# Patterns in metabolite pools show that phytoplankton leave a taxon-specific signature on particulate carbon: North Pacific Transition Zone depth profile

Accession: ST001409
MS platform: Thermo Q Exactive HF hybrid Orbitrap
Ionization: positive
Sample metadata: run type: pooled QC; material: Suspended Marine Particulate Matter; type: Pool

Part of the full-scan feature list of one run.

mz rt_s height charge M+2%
138.091 553 4.2e4 - -
194.129 553 3.8e4 - -
128.107 553 3.2e4 - -
412.941 553 5.9e4 - -
259.255 553 3.1e4 - -
417.896 554 3.9e4 - -
336.326 555 3.9e4 - -
202.108 555 3.0e4 - -
357.015 556 6.2e4 - -
326.844 556 5.6e4 - -
145.076 556 4.5e4 - -
288.862 556 4.1e4 - -
252.144 556 3.6e4 - -
154.086 556 3.6e4 - -
236.916 557 1.1e5 - -
187.144 557 1.1e5 - -
194.887 557 7.4e4 - -
355.017 557 5.4e4 - -
356.938 557 4.2e4 - -
200.103 557 3.6e4 - -
207.018 557 3.2e4 - -
324.846 558 1.0e5 - -
212.895 558 4.7e4 - -
165.063 558 4.7e4 - -
312.910 558 4.5e4 - -
121.065 558 4.0e4 - -
313.996 558 3.8e4 - -
187.004 558 3.1e4 - -
442.869 559 1.0e5 - -
444.867 559 9.6e4 - -
337.983 559 4.4e4 - -
145.979 560 9.4e4 - -
322.847 560 9.4e4 - -
132.965 560 6.4e4 - -
337.970 560 6.2e4 - -
456.885 560 4.9e4 - -
300.192 560 4.8e4 - -
94.547 560 4.4e4 - -
335.985 560 4.1e4 - -
357.098 560 4.0e4 - -
335.973 560 3.6e4 - -
162.043 560 3.5e4 - -
183.113 560 3.4e4 - -
126.103 561 1.9e5 - -
146.081 561 1.6e5 - -
192.062 561 1.4e5 - -
373.094 561 1.3e5 - -
192.888 561 7.7e4 - -
170.092 561 7.4e4 - -
219.899 561 6.9e4 - -
92.071 561 6.0e4 - -
143.067 561 4.5e4 - -
458.883 561 4.4e4 - -
165.064 561 3.9e4 - -
172.097 561 3.7e4 - -
138.028 561 3.3e4 - -
232.138 561 3.1e4 - -
184.108 561 3.1e4 - -
156.991 561 3.0e4 - -
130.967 562 1.4e5 - -
444.271 562 1.3e5 1 -
105.954 562 1.1e5 - -
165.008 562 8.8e4 - -
122.007 562 8.5e4 - -
235.081 562 7.8e4 - -
186.113 562 6.9e4 - -
250.051 562 6.4e4 - -
315.158 562 6.3e4 - -
221.897 562 5.4e4 - -
197.008 562 4.9e4 - -
207.073 562 4.4e4 - -
183.029 562 4.3e4 - -
147.978 562 4.2e4 - -
167.007 562 4.0e4 - -
60.056 562 4.0e4 - -
166.050 562 3.9e4 - -
313.000 562 3.8e4 - -
177.077 562 3.5e4 - -
204.982 562 3.4e4 - -
190.957 562 3.1e4 - -
103.956 563 2.2e5 - -
97.992 563 1.6e5 - -
181.031 563 1.2e5 - -
274.057 563 1.1e5 - -
128.954 563 5.9e4 - -
121.040 563 5.6e4 - -
414.989 563 5.5e4 - -
291.069 563 4.4e4 - -
295.117 563 3.6e4 - -
130.106 563 3.3e4 - -
167.013 563 4.7e4 - -
188.958 563 3.9e4 - -
445.151 563 3.6e4 - -
163.033 564 4.5e4 - -
199.042 564 3.6e4 - -
62.982 564 3.5e4 - -
146.118 564 3.1e4 - -
93.045 565 4.8e4 - -
136.062 565 3.8e4 - -
445.166 566 1.3e5 - -
113.035 566 6.1e4 - -
130.134 566 4.2e4 - -
313.044 566 4.2e4 - -
167.118 566 3.0e4 - -
180.044 567 2.0e5 - -
152.074 567 7.2e4 - -
132.077 567 4.4e4 - -
205.109 567 3.9e4 - -
196.144 567 3.2e4 - -
210.076 567 3.2e4 - -
165.071 568 1.7e5 - -
82.014 568 9.4e4 - -
147.113 568 7.9e4 - -
189.123 568 6.0e4 - -
211.300 568 5.8e4 - -
317.171 568 4.0e4 - -
159.076 568 3.8e4 - -
256.263 568 3.7e4 - -
259.129 568 3.5e4 - -
190.144 569 1.8e5 - -
303.155 569 1.3e5 - -
176.092 569 7.2e4 - -
292.023 569 6.7e4 - -
179.054 569 6.0e4 - -
283.283 569 6.0e4 - -
230.150 569 5.6e4 - -
279.159 569 5.6e4 - -
91.030 569 4.0e4 - -
243.207 569 3.8e4 - -
97.065 569 3.7e4 - -
173.092 569 3.4e4 - -
240.023 569 3.3e4 - -
94.546 570 8.5e4 - -
140.107 570 3.0e4 - -
182.094 571 9.9e4 - -
294.020 571 4.0e4 - -
198.997 571 3.7e4 - -
541.086 571 3.4e4 - -
188.092 571 3.3e4 - -
183.098 571 3.2e4 - -
143.048 572 9.1e4 - -
85.051 572 4.6e4 - -
539.088 572 3.5e4 - -
408.175 572 3.2e4 - -
220.133 572 3.0e4 - -
80.948 573 6.7e4 - -
292.035 573 6.0e4 - -
132.182 573 4.8e4 - -
328.624 573 4.6e4 - -
164.126 573 3.9e4 - -
357.603 573 3.4e4 - -
165.077 573 3.1e4 - -
161.063 574 1.9e5 - -
331.094 575 4.4e4 - -
177.965 575 4.3e4 - -
131.990 575 3.4e4 - -
198.965 577 7.5e4 - -
323.044 577 7.4e4 - -
161.033 577 5.3e4 - -
245.186 577 3.8e4 - -
216.124 577 3.4e4 - -
288.290 577 3.4e4 - -
152.118 577 3.2e4 - -
311.068 578 8.9e4 - -
176.128 578 8.7e4 - -
325.042 578 7.6e4 - -
328.000 578 5.7e4 - -
137.108 578 4.2e4 - -
164.118 578 4.1e4 - -
291.926 578 3.5e4 - -
422.184 578 3.3e4 - -
190.050 578 3.3e4 - -
133.099 579 2.1e5 - -
196.144 579 3.3e4 - -
294.885 579 3.3e4 - -
190.107 580 2.2e5 - -
151.042 580 1.3e5 - -
131.711 580 6.0e4 - -
132.495 580 5.1e4 - -
329.997 580 4.5e4 - -
168.044 580 3.7e4 - -
132.214 580 3.3e4 - -
176.118 580 3.1e4 - -
113.071 581 1.8e5 - -
148.043 581 1.7e5 - -
147.100 581 1.5e5 - -
279.019 581 3.3e4 - -
127.050 582 1.3e5 - -
200.962 582 5.2e4 - -
102.034 582 4.3e4 - -
192.138 582 3.7e4 - -
188.128 582 3.2e4 - -
161.092 583 4.1e4 - -
274.274 583 3.8e4 - -
105.045 583 3.1e4 - -
185.031 584 4.4e4 - -
183.084 584 4.4e4 - -
191.129 584 3.6e4 - -
224.128 585 1.9e5 - -
136.076 585 1.4e5 - -
91.055 585 8.7e4 - -
165.055 585 7.3e4 - -
195.121 585 7.3e4 - -
150.113 585 5.2e4 - -
241.004 585 3.9e4 - -
194.129 585 3.3e4 - -
149.109 586 1.5e5 - -
161.096 586 3.6e4 - -
149.112 586 3.1e4 - -
170.129 587 5.0e4 - -
166.136 587 4.6e4 - -
251.985 587 4.2e4 - -
165.064 587 3.9e4 - -
95.049 587 3.7e4 - -
162.066 587 3.3e4 - -
175.108 587 3.0e4 - -
114.559 588 2.0e5 - -
227.522 588 6.3e4 - -
184.108 588 6.0e4 - -
134.965 588 5.8e4 - -
313.065 588 4.7e4 - -
215.103 588 4.7e4 - -
296.606 588 3.4e4 - -
94.547 589 1.2e5 - -
114.055 589 1.1e5 - -
134.901 589 4.4e4 - -
156.138 589 4.0e4 - -
120.024 590 8.8e4 - -
144.066 590 5.1e4 - -
136.022 590 4.5e4 - -
95.086 590 3.5e4 - -
73.029 591 9.7e4 - -
61.011 591 8.9e4 - -
135.130 591 7.1e4 - -
108.057 591 3.2e4 - -
216.086 591 3.0e4 - -
134.966 592 5.9e4 - -
225.090 593 7.1e4 - -
270.148 593 5.2e4 - -
98.985 593 4.8e4 - -
163.075 593 4.8e4 - -
179.093 593 4.6e4 - -
181.069 593 4.4e4 - -
222.149 593 3.3e4 - -
182.059 593 1.8e5 - -
155.011 593 1.2e5 - -
223.063 593 7.9e4 - -
102.034 593 4.1e4 - -
193.144 593 3.3e4 - -
134.643 594 1.8e5 - -
135.454 594 1.7e5 - -
174.113 594 1.2e5 - -
356.279 594 6.0e4 - -
714.030 594 4.6e4 - -
152.118 594 4.2e4 - -
157.170 595 1.6e5 - -
61.011 595 8.3e4 - -
73.532 595 3.7e4 - -
100.040 596 2.1e5 - -
62.019 596 9.8e4 - -
135.163 596 7.6e4 - -
259.084 596 6.8e4 - -
227.525 596 5.2e4 - -
131.070 597 1.3e5 - -
353.207 597 4.0e4 - -
359.182 598 4.7e4 - -
180.077 599 7.5e4 - -
271.129 599 7.5e4 - -
249.185 599 3.6e4 - -
166.053 599 3.1e4 - -
124.112 599 3.0e4 - -
130.063 600 9.7e4 - -
170.093 600 4.7e4 - -
127.062 600 4.6e4 - -
88.040 600 3.9e4 - -
137.082 600 3.5e4 - -
343.006 600 3.4e4 - -
205.109 600 3.1e4 - -
82.053 601 4.6e4 - -
177.113 601 3.5e4 - -
82.066 602 4.1e4 - -
175.098 602 3.9e4 - -
87.045 602 3.7e4 - -
144.102 603 1.2e5 - -
161.092 603 1.0e5 - -
105.045 604 3.3e4 - -
149.060 605 4.0e4 - -
175.087 606 3.2e4 - -
869.080 606 3.0e4 - -
303.155 607 1.1e5 - -
158.154 607 4.3e4 - -
759.090 607 3.4e4 - -
242.223 608 1.0e5 - -
158.118 608 4.8e4 - -
153.102 608 3.8e4 - -
757.093 608 3.7e4 - -
91.030 610 3.5e4 - -
147.113 612 4.1e4 - -
875.570 612 3.1e4 - -
199.181 613 3.8e4 - -
359.181 613 3.4e4 - -
170.048 614 9.1e4 - -
196.144 614 4.0e4 - -
170.058 616 5.6e4 - -
255.108 617 7.7e4 - -
142.052 617 3.5e4 - -
93.045 617 3.0e4 - -
151.042 618 1.3e5 - -
165.058 618 8.1e4 - -
155.118 618 3.1e4 - -
223.116 618 3.0e4 - -
272.134 619 1.9e5 - -
94.546 619 1.1e5 - -
123.055 619 3.5e4 - -
124.112 619 3.3e4 - -
159.076 621 2.0e5 - -
143.154 621 7.0e4 - -
149.071 621 6.6e4 - -
216.085 621 3.0e4 - -
148.097 622 1.1e5 - -
87.045 622 6.0e4 - -
189.123 622 5.2e4 - -
138.091 622 3.5e4 - -
103.051 622 3.5e4 - -
149.063 623 2.1e5 - -
128.071 624 3.3e4 - -
188.128 625 3.4e4 - -
178.097 625 3.1e4 - -
716.025 626 2.1e5 - -
720.019 626 2.0e5 - -
722.016 626 1.5e5 - -
343.006 626 7.9e4 - -
163.079 626 7.7e4 - -
724.013 626 6.8e4 - -
175.087 626 3.3e4 - -
180.038 626 3.2e4 - -
195.088 627 3.0e4 - -
189.076 628 1.7e5 - -
130.123 628 8.5e4 - -
447.692 628 6.2e4 - -
175.098 628 3.1e4 - -
164.118 629 3.5e4 - -
158.118 629 8.1e4 - -
221.129 629 4.2e4 - -
166.053 630 8.0e4 - -
162.076 630 6.8e4 - -
101.060 630 3.3e4 - -
213.094 631 1.4e5 - -
217.107 631 3.6e4 - -
142.086 631 3.3e4 - -
94.546 632 1.0e5 - -
137.107 633 4.1e4 - -
160.097 633 3.2e4 - -
107.061 634 3.0e4 - -
169.028 635 3.8e4 - -
421.049 635 3.5e4 - -
260.987 636 3.2e4 - -
134.071 636 3.2e4 - -
126.091 637 3.1e4 - -
140.118 638 4.5e4 - -
144.113 639 7.5e4 - -
661.061 639 3.7e4 - -
184.968 639 3.7e4 - -
128.082 639 3.1e4 - -
142.007 639 3.0e4 - -
129.139 640 5.0e4 - -
162.043 640 4.4e4 - -
192.123 640 2.0e5 - -
108.081 640 6.3e4 - -
659.062 641 5.9e4 - -
238.984 643 3.5e4 - -
156.032 644 1.3e5 - -
173.092 644 3.2e4 - -
195.069 645 1.6e5 - -
474.552 645 1.5e5 - -
103.051 645 9.3e4 - -
339.547 645 4.5e4 - -
612.053 645 3.8e4 - -
360.507 645 3.6e4 - -
471.557 646 1.9e5 - -
98.985 646 4.9e4 - -
603.016 646 3.8e4 - -
191.074 646 3.6e4 - -
529.553 646 3.5e4 - -
190.107 647 1.2e5 - -
868.082 647 6.7e4 - -
870.579 647 6.3e4 - -
815.079 647 6.2e4 - -
82.053 647 3.1e4 - -
140.011 647 3.1e4 - -
666.055 648 6.1e4 - -
598.023 648 3.6e4 - -
363.553 649 1.7e5 - -
875.572 649 1.4e5 - -
94.546 649 1.3e5 - -
309.551 649 7.0e4 - -
419.052 649 5.5e4 - -
162.103 649 4.2e4 - -
194.070 649 3.7e4 - -
791.572 650 5.1e4 - -
